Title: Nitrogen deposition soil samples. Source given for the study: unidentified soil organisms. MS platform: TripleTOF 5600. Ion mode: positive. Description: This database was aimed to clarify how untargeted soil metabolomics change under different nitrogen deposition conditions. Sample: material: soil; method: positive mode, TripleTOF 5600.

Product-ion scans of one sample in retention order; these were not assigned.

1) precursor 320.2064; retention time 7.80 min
104.984	5
118.999	15
121.013	77
137.008	2
203.091	66
285.171	100

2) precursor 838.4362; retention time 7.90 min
57.069	1
73.028	3
85.064	8
133.083	9
167.069	6
179.064	6
191.067	6
199.074	9
209.072	4
209.081	11
209.095	4
261.106	7
293.136	100
321.108	16
358.377	9
423.175	44
455.222	15
525.247	5
578.532	18
585.240	18
687.321	12

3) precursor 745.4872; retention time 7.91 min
86.097	3
174.055	2
200.151	2
227.171	2
269.134	2
301.250	10
353.180	6
358.264	3
371.200	3
389.210	4
414.346	3
474.299	3
484.311	3
502.290	23
615.347	2
615.363	13
700.431	7
700.459	29
710.431	5
728.454	100
728.503	2
729.448	2

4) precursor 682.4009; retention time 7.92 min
95.086	3
208.138	20
317.200	13
348.291	53
381.362	34
382.390	7
396.324	46
414.312	50
414.337	43
620.398	35
646.606	27
646.635	81
664.631	100

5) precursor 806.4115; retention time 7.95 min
137.050	8
279.096	20
283.090	7
289.084	55
293.115	14
307.093	9
307.103	10
321.113	56
322.115	20
337.111	30
339.126	9
391.151	16
397.157	6
407.187	6
423.186	41
451.150	8
483.153	14
483.179	100
585.244	72
585.285	12
687.309	8
687.334	13

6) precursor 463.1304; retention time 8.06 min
73.049	5
105.069	2
149.044	10
191.002	3
207.032	53
209.011	2
223.064	60
225.051	3
248.988	5
265.014	2
265.026	12
266.999	14
281.018	2
281.054	100
297.083	11
341.019	7
355.073	18
371.106	5
410.320	1
429.098	5
445.326	2

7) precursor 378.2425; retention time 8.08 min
46.069	2
60.084	6
67.056	1
70.075	3
73.033	1
79.053	8
81.075	4
100.110	7
172.071	8
173.076	2
188.073	7
200.070	45
210.097	5
214.089	12
332.169	12
378.244	100

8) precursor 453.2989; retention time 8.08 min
80.049	20
81.067	4
89.059	9
231.144	7
299.258	37
417.339	5
417.388	5
435.300	15
435.312	5
453.293	100

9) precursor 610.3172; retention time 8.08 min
80.050	55
111.043	3
119.085	100
133.064	17
145.103	5
151.108	2
221.084	42
263.125	19
266.999	17
281.047	26
307.115	12
333.232	11
333.246	19
355.071	68
357.269	11
397.191	16
411.172	12
531.273	90
610.315	57

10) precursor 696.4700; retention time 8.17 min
219.215	5
277.209	7
293.214	18
309.191	6
340.237	13
357.212	19
368.240	8
442.316	11
452.296	6
470.295	29
470.314	7
538.378	4
555.408	10
583.385	37
651.487	5
661.445	14
661.475	10
668.462	18
668.488	14
678.426	7
678.479	5
696.469	100

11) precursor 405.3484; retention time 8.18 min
57.072	2
80.050	100
103.056	10
107.048	13
113.008	21
121.071	11
123.114	7
133.065	28
147.080	28
163.073	23
164.076	52
171.149	4
189.131	9
310.161	23
323.143	6

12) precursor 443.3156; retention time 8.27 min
105.071	2
113.023	38
119.085	3
133.102	5
135.045	2
139.075	2
147.117	4
153.054	5
161.133	2
167.070	100
181.086	5
195.102	3
203.179	2
209.116	3
221.117	2
223.134	5
235.133	4
237.151	3
247.131	2
273.148	2
343.232	6
425.305	100

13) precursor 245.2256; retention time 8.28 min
55.055	13
67.055	44
77.038	18
79.055	60
81.070	39
91.054	89
93.070	58
95.084	60
105.069	73
107.083	44
109.099	40
119.087	60
121.098	35
131.083	20
133.101	54
135.116	14
147.114	40
149.129	23
161.130	30
175.142	41
189.163	16
245.222	100

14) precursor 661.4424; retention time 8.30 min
170.012	10
184.028	7
198.040	4
210.039	4
224.060	4
238.074	6
240.091	6
252.093	3
294.136	4
332.162	3
334.178	7
336.184	100
339.243	4
364.346	5
381.200	14
381.290	5
382.189	24
382.294	12
615.449	3
625.456	6
643.427	3
644.453	3

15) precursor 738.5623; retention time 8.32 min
83.084	2
127.076	2
149.133	3
173.094	2
191.109	3
219.213	3
227.141	2
267.128	3
311.254	3
315.231	100
323.181	4
333.242	11
441.286	1
459.311	35
527.282	4

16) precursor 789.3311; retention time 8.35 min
221.118	8
311.054	7
313.068	5
313.263	8
337.076	5
339.132	6
365.099	6
367.116	27
391.113	8
393.141	8
423.217	6
447.161	4
449.195	43
510.336	4
525.148	4
647.215	5
659.196	9
677.222	16
710.508	5
715.255	29
733.260	100
789.325	61

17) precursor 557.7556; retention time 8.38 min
81.072	13
93.070	7
109.100	40
121.102	46
135.117	25
149.023	73
149.032	26
149.131	52
175.153	9
177.161	37
187.147	19
205.078	10
243.203	44
261.223	45
263.243	80
278.241	64
278.258	70
279.159	23
280.269	100
302.244	49
314.271	25
523.358	48

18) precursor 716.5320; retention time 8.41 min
80.050	5
95.088	6
133.086	15
177.109	15
253.143	7
267.176	17
297.260	5
325.276	100
383.300	11
419.269	17
419.299	17
419.331	13
437.269	9
437.295	24
437.314	12
437.339	9
503.295	19
627.495	11
663.498	22
667.615	7
698.488	15
716.542	51

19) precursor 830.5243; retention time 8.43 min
84.082	1
222.079	2
250.071	5
267.097	2
378.162	4
491.240	3
491.264	3
519.325	1
529.303	4
547.285	2
547.313	7
548.294	2
551.361	2
551.406	2
615.363	4
632.405	14
660.393	44
661.403	2
717.416	2
802.504	2
812.561	2
830.524	100

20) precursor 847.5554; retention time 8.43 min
222.075	3
250.072	3
267.098	1
378.168	5
491.243	3
519.314	2
529.302	3
529.329	1
530.311	2
547.312	6
632.397	7
632.430	2
658.384	2
660.393	35
661.374	2
717.436	2
802.547	2
812.514	6
829.523	2
830.522	100
831.523	2
847.548	16

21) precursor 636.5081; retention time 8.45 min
81.069	9
95.089	15
123.117	28
127.109	4
135.118	4
280.258	6
281.268	11
421.394	65
421.425	48
439.416	52
457.419	100

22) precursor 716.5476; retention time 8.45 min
89.062	16
133.088	14
177.110	5
280.269	13
307.192	14
325.280	42
419.314	8
431.278	12
437.293	66
503.307	26
663.423	5
681.393	10
699.511	25
699.600	15
716.554	100

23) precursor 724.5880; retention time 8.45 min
109.100	7
163.140	7
245.179	7
245.223	7
257.228	8
263.233	12
280.256	36
311.243	7
339.229	7
353.303	11
391.306	13
409.322	73
409.381	8
425.308	8
427.337	100
427.371	18
437.295	12
444.355	16
445.315	20
445.349	25
445.376	17
463.346	8

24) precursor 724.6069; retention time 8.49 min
135.118	1
149.130	1
233.225	1
236.177	1
245.226	5
263.239	10
265.157	1
280.260	10
317.291	3
335.292	1
335.304	1
353.306	10
377.249	2
409.336	43
427.289	2
427.343	100
445.355	5
653.468	2
671.492	2
689.472	2
689.500	2
707.519	1

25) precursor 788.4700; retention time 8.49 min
81.069	3
85.030	4
97.029	4
97.101	7
127.039	6
145.050	7
184.072	5
267.263	9
409.338	4
411.304	15
411.319	31
427.324	4
427.354	6
429.319	100
429.340	6
429.350	4
447.334	4
509.334	9
509.357	21
609.393	7
699.513	10
788.464	8

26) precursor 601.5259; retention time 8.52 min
81.072	2
95.086	2
97.101	2
107.088	2
121.103	2
145.104	2
165.162	2
179.141	3
189.166	2
221.153	6
245.229	3
263.239	4
280.263	8
303.239	2
305.247	87
322.274	100
340.292	2
547.432	3
565.339	3
565.419	2
583.417	3
583.450	5

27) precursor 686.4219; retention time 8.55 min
119.087	14
127.042	19
137.127	20
145.054	14
163.058	53
325.109	27
327.293	87
341.009	21
345.302	98
384.319	15
385.333	33
386.345	11
387.339	37
401.353	34
403.375	15
404.351	11
407.311	15
633.506	19
651.429	14
651.488	19
668.526	15
668.607	100

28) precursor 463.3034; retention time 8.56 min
57.069	5
80.049	5
81.069	4
117.032	15
145.028	38
165.091	18
177.053	100
177.090	10
355.212	11
410.334	6
428.338	6
445.372	10

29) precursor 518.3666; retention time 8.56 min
69.074	2
81.069	5
106.052	8
109.106	4
111.112	2
118.050	3
185.126	2
239.159	7
268.299	18
311.264	2
313.277	11
338.303	4
356.288	3
356.316	100
391.352	6
423.310	7
465.347	3
477.349	3
483.335	17
483.414	3
483.445	3
500.430	6

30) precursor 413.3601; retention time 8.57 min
43.059	5
67.060	3
69.071	8
71.086	8
81.069	8
83.086	10
85.103	4
93.069	7
95.085	3
95.094	3
97.065	11
97.101	16
109.101	6
111.117	4
135.119	7
153.125	3
163.150	9
303.309	4
321.313	6
395.293	5
395.352	19
413.356	100

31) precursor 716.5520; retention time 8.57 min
57.071	1
71.084	1
89.060	11
101.062	1
133.086	6
133.097	1
177.109	1
221.138	3
265.161	3
285.287	3
325.279	9
329.297	2
449.325	1
503.325	2
699.047	6
699.494	13
699.521	12
699.570	5
716.550	100

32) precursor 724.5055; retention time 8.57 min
109.102	11
187.074	15
199.144	31
299.264	85
427.351	34
445.258	46
445.277	92
445.317	23
477.361	24
559.425	26
671.473	56
689.503	100
706.596	29
707.520	29

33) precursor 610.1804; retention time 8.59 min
73.050	9
81.069	4
93.070	5
107.051	5
109.100	3
128.141	8
135.121	6
147.077	9
221.079	41
267.002	28
268.254	16
279.243	12
281.047	12
325.250	17
355.077	100
377.335	9
400.980	24
551.259	17
575.444	75
592.429	24
592.498	24
610.185	84

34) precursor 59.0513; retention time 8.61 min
41.040	1
42.013	22
43.021	100
53.002	2

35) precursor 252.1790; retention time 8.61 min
41.045	13
45.036	30
45.042	5
55.058	6
73.030	100
89.062	41
101.059	5
101.092	4
133.085	9
145.120	9
151.096	19
207.159	4

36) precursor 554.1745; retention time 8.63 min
73.047	13
80.052	1
147.068	3
207.032	27
223.063	43
225.044	1
248.982	2
265.020	6
266.997	51
281.051	35
297.081	4
299.061	1
341.020	10
355.068	100
369.919	3
371.101	76
415.026	1
415.053	2
429.078	2
503.098	2
503.121	3
519.138	2

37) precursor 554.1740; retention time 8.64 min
73.048	11
80.050	2
149.046	1
207.032	22
223.064	38
225.038	2
248.986	1
265.022	3
266.031	2
266.999	28
281.051	40
297.080	7
339.039	1
341.020	3
341.038	1
353.964	2
355.072	100
371.100	61
425.249	1
429.097	4
503.106	1
519.261	2

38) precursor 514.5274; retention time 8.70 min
88.076	1
102.092	1
256.263	14
257.268	78
258.271	100
259.274	38

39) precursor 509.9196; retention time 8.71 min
88.073	3
99.046	3
107.048	7
121.066	3
133.063	12
145.061	16
147.079	5
159.080	5
163.067	3
163.079	7
181.085	3
207.104	3
220.216	4
223.106	3
255.135	2
256.263	100
257.270	11
307.139	4
325.142	4
475.209	7
475.231	3
475.332	5

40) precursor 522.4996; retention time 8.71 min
71.085	3
73.026	4
80.050	3
85.104	2
89.062	2
95.084	1
95.095	2
98.988	2
137.131	3
187.146	5
220.140	5
256.265	17
267.248	43
267.750	16
276.257	8
278.234	6
394.872	100
395.387	39
403.878	52
404.379	12
469.331	7
487.324	4

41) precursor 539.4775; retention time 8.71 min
84.086	4
95.082	3
97.103	3
125.093	3
158.016	4
170.011	5
247.245	4
248.239	4
249.246	6
256.263	100
257.265	82
258.268	39
265.255	5
266.258	6
282.267	6
282.283	7
283.280	27
284.291	34
342.311	8
411.848	19
521.363	7
539.484	12

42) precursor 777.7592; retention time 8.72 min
249.146	1
249.262	1
256.260	2
257.273	7
267.244	2
267.746	4
285.255	2
341.314	2
342.313	4
360.324	2
394.876	49
395.379	15
403.878	18
403.902	2
404.389	4
521.362	3
522.412	5
522.503	100
523.001	51
523.502	3
759.596	2

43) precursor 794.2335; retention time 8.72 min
256.265	51
394.875	9
403.878	9
403.888	4
410.849	34
411.350	32
411.852	35
420.348	4
420.854	12
522.495	7
523.001	5
538.477	21
538.980	36
539.360	5
539.475	100
539.505	6
567.441	40
667.097	4
741.502	6
758.594	4
759.555	4
777.548	4

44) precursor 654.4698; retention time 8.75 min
107.049	29
121.060	10
133.065	53
135.115	13
145.062	12
147.080	26
163.074	35
165.093	14
173.089	19
181.085	12
231.175	11
265.252	16
282.276	100
295.133	10
313.144	18
331.150	15
373.186	58
461.233	40
473.224	11
547.275	61
607.275	10
607.306	27

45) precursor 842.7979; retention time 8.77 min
282.278	10
304.265	79
305.253	54
306.259	5
433.898	37
434.400	24
543.411	27
561.507	28
561.523	100
562.007	7
575.025	77

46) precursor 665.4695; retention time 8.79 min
155.994	4
184.032	49
198.045	17
338.195	31
647.632	100
665.466	31

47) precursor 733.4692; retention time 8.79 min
169.122	2
282.289	1
304.273	5
339.216	3
341.200	5
451.378	2
451.850	9
451.870	6
452.302	2
452.325	8
592.998	17
698.439	100
716.438	25

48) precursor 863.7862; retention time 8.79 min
301.251	67
301.753	11
441.885	100
442.394	34
582.522	55
582.544	8
583.024	20
846.627	3

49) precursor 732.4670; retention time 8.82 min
95.088	2
184.029	1
282.276	4
283.291	5
304.263	21
309.234	3
339.204	6
379.248	4
405.305	1
451.296	2
451.311	4
451.369	5
451.403	2
461.339	6
591.515	2
592.028	3
679.428	10
697.435	100
697.498	3
715.415	2
715.448	11
732.477	7

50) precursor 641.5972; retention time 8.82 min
276.232	33
318.278	47
360.329	100
606.436	5

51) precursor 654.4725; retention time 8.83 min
83.086	5
107.048	11
121.063	8
133.064	59
145.063	13
147.080	32
163.074	27
173.097	8
181.087	17
195.100	8
239.098	6
239.116	8
247.240	8
249.148	9
265.254	19
282.280	100
305.266	6
310.313	8
331.150	22
373.182	39
481.262	5
580.250	12

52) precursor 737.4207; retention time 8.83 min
133.073	1
265.252	1
401.237	5
402.373	1
419.379	2
419.400	1
420.387	1
437.379	3
438.411	1
439.321	1
456.316	1
501.320	15
548.474	3
677.575	1
684.596	2
701.384	4
719.415	15
719.603	1
737.427	100

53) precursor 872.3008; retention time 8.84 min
170.008	5
184.030	6
282.281	32
308.737	11
309.240	44
309.738	37
336.208	7
338.202	22
339.205	32
449.375	17
449.874	35
450.373	47
450.872	100
590.457	6
590.511	27
591.009	66
591.442	16
591.510	86
591.547	7
617.479	6
619.470	28
732.143	14

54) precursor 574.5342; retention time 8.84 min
69.070	8
83.089	6
95.087	4
193.160	12
264.265	11
282.267	22
293.175	11
293.262	100
293.771	21
302.252	6
302.275	23
304.230	17
304.253	33
395.375	13
433.879	9
433.893	51
434.394	21
520.430	20
538.435	15
556.453	10
556.470	31
574.526	29

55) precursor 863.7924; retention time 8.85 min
105.069	4
131.084	2
159.118	1
301.250	53
301.748	3
301.763	6
372.314	2
384.301	3
384.327	4
441.888	100
442.388	31
442.901	3
581.381	7
582.412	2
582.522	53
583.015	14
583.039	7
583.526	6
663.609	1
723.157	12

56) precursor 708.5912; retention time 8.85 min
83.085	2
95.087	4
111.079	2
145.101	2
163.148	1
189.084	8
201.127	3
269.156	4
282.281	9
327.273	3
351.269	6
373.393	4
381.304	13
391.341	1
409.307	100
409.362	5
426.344	2
427.297	12
427.320	67
427.344	26
427.374	13

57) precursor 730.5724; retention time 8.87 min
133.086	11
293.260	3
313.281	7
442.903	8
449.311	58
449.333	12
449.364	25
449.886	37
695.404	15
695.556	15
713.542	10
730.571	100

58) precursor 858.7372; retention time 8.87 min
71.052	1
83.087	2
95.087	3
97.101	5
109.102	2
111.116	5
123.117	2
125.132	4
137.133	2
139.148	2
153.164	2
167.179	2
179.181	2
181.196	2
207.207	1
249.257	2
349.387	3
361.384	15
379.393	83
397.405	21
415.414	100
577.470	39

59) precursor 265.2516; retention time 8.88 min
55.055	51
67.055	56
69.071	79
71.085	10
79.055	37
81.070	67
83.085	66
91.053	32
93.071	61
95.085	71
97.065	26
97.100	45
107.085	30
109.101	57
111.080	21
111.118	35
121.100	46
123.113	16
135.116	41
149.132	36
247.241	36
265.249	100

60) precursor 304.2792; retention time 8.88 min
58.065	14
91.055	100
212.233	41
212.248	36

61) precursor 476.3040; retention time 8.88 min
69.070	10
80.048	4
80.052	8
89.060	2
116.963	4
116.971	17
195.036	100
195.118	26
313.268	15
476.303	9

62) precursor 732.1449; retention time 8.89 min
111.114	3
135.118	11
170.007	10
177.159	4
247.238	10
282.277	69
304.274	28
309.235	6
310.229	17
338.196	6
339.206	55
340.215	6
450.375	27
450.863	13
450.883	20
451.189	40
451.297	7
451.319	100
591.497	15
591.516	69

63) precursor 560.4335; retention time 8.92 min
145.123	5
149.023	100
177.114	6
205.087	41
247.243	10
251.180	21
264.268	5
265.251	7
266.213	3
279.157	56
279.184	5
282.279	23
300.284	4
313.281	9
378.269	8
465.324	7
465.345	7
524.458	7
525.368	7
542.418	5
542.471	40
542.509	10
